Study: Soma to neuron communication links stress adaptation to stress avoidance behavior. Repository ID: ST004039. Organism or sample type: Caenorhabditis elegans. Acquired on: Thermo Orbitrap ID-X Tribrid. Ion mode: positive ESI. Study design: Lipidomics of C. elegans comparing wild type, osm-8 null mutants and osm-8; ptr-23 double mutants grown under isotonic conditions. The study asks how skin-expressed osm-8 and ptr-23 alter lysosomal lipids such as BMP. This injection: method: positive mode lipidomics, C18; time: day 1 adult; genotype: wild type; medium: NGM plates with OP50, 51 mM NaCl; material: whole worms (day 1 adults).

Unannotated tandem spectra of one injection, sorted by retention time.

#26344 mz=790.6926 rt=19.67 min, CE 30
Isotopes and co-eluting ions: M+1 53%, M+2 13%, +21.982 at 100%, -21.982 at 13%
33-100%	149.4437 156.7929 184.0734 268.5375 441.9654

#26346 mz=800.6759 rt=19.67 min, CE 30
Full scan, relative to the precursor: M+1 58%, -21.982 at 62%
33-100%	95.0855 107.0851 109.1012 121.1010 123.1152 131.0858 135.1167 184.0733 206.8013 234.1974 482.4285 483.4299 535.4653
8-33%	86.0197 344.8494

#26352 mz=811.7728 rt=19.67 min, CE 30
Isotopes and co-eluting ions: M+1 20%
33-100%	95.0857 102.1279 102.9824 103.1311 197.0808 304.9201 321.8928 493.4259 547.4686

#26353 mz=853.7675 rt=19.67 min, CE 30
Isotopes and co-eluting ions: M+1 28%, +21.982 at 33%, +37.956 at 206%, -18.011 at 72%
33-100%	109.1013 121.1011 135.1167 161.1318 333.7697 548.4764 564.5077

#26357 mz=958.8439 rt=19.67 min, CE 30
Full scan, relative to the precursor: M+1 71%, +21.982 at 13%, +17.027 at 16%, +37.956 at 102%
33-100%	186.1310 285.3370 310.3141 514.9047 551.4973 596.2603

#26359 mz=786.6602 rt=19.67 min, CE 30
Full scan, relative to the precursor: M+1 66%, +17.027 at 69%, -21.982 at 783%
33-100%	88.1121 184.0735
8-33%	121.1015 465.0383

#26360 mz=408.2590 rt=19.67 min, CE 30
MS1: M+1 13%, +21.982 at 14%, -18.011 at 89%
33-100%	70.9543 88.1121 101.9968 141.1424 195.1228

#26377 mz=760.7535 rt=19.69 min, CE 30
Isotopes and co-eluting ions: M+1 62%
33-100%	102.1275
0-8%	88.1120 89.0598 103.1313 133.0868 184.0735

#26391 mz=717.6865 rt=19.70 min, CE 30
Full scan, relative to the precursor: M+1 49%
33-100%	81.0698 83.0856 85.1011 88.1121 95.0856 97.1012 102.1278 109.1014 111.1172 121.1014 128.1540 133.0867 135.1173 149.1322 204.9382 288.2412 306.2485 330.8171 411.2619

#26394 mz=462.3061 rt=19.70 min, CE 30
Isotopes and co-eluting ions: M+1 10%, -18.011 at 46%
33-100%	88.1119 102.1275
8-33%	436.1692 436.8763

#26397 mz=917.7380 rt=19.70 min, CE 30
33-100%	107.0852 109.1011 121.1011 147.1169 199.1494 233.8797 287.2411 469.9625 545.4830 601.5170 603.5391 614.5217

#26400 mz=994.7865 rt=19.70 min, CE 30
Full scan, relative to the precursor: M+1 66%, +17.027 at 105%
33-100%	177.1030 308.2953 592.3691 606.8652

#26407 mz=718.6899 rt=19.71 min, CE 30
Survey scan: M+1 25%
33-100%	88.1119 97.1011 228.3092 399.6165 718.6794
8-33%	85.8048 168.3121

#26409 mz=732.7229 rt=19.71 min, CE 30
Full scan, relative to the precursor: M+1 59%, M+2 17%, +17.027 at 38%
33-100%	89.0597 123.8487 127.8258 133.0860

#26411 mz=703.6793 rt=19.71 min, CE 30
33-100%	88.1119 89.0594 97.1013 109.1008 118.8682 126.0414 133.0858 348.2895 361.1653

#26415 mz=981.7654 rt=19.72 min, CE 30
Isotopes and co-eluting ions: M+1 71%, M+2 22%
33-100%	146.8402 379.2687 497.6603

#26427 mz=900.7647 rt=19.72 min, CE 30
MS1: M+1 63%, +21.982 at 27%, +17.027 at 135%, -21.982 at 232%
33-100%	184.0730
8-33%	900.7516
0-8%	95.0849 109.1015 121.1005 419.0943 563.5053 587.5090 589.5227 615.5005

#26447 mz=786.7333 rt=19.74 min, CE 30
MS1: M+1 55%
33-100%	88.1120
8-33%	184.0739
0-8%	104.4992 149.2177 173.4268 290.6483

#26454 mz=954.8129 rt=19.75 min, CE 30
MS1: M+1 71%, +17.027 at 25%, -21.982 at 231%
33-100%	110.8872 617.5559

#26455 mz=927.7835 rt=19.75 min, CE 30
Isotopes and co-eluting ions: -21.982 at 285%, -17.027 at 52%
33-100%	97.1007 105.0702 107.0854 109.1004 117.0696 119.0858 121.1011 131.0858 133.1012 135.1171 143.0859 145.1017 147.1163 149.1326 157.1012 159.1168 173.1326 185.1327 201.1640 214.9183 325.2734 589.5187 590.5209 609.4918 775.7211
8-33%	480.1562 668.0018

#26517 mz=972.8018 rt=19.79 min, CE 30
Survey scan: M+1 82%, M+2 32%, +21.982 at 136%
33-100%	102.1277 109.0697 136.0811 212.7795 666.4559 669.4895 670.4897 889.2917

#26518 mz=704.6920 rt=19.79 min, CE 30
33-100%	87.0487 88.1119 133.0870 352.3972 460.8300 589.5204

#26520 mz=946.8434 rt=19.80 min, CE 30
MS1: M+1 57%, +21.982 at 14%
33-100%	102.1276 165.8180 270.3151 463.7347 601.5127

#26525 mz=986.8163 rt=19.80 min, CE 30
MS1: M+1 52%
33-100%	106.4131 113.6010 368.1859

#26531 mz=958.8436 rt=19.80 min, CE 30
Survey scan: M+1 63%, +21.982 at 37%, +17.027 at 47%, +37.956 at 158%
33-100%	438.9361 504.4147 518.2106 580.4180

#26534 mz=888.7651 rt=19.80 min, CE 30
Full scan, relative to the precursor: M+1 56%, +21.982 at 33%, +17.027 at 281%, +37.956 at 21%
33-100%	95.0855 184.0732 575.5001 603.5103
8-33%	109.1011 135.1166 365.0185

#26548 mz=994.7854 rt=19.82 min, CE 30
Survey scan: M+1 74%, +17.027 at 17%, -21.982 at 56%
33-100%	342.6532 546.0436

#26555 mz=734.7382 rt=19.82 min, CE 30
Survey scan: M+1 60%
33-100%	88.1119 102.1275
8-33%	694.1757

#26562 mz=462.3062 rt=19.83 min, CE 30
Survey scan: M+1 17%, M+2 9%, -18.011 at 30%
33-100%	88.1120 102.1273
8-33%	327.7707
0-8%	240.7966

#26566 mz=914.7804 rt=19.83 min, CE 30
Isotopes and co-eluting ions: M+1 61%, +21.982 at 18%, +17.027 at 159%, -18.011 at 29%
33-100%	184.0730
8-33%	577.5199 603.5343 617.5144
0-8%	104.8909 121.1016 135.1167 218.0454 615.4999 663.5066 803.6926
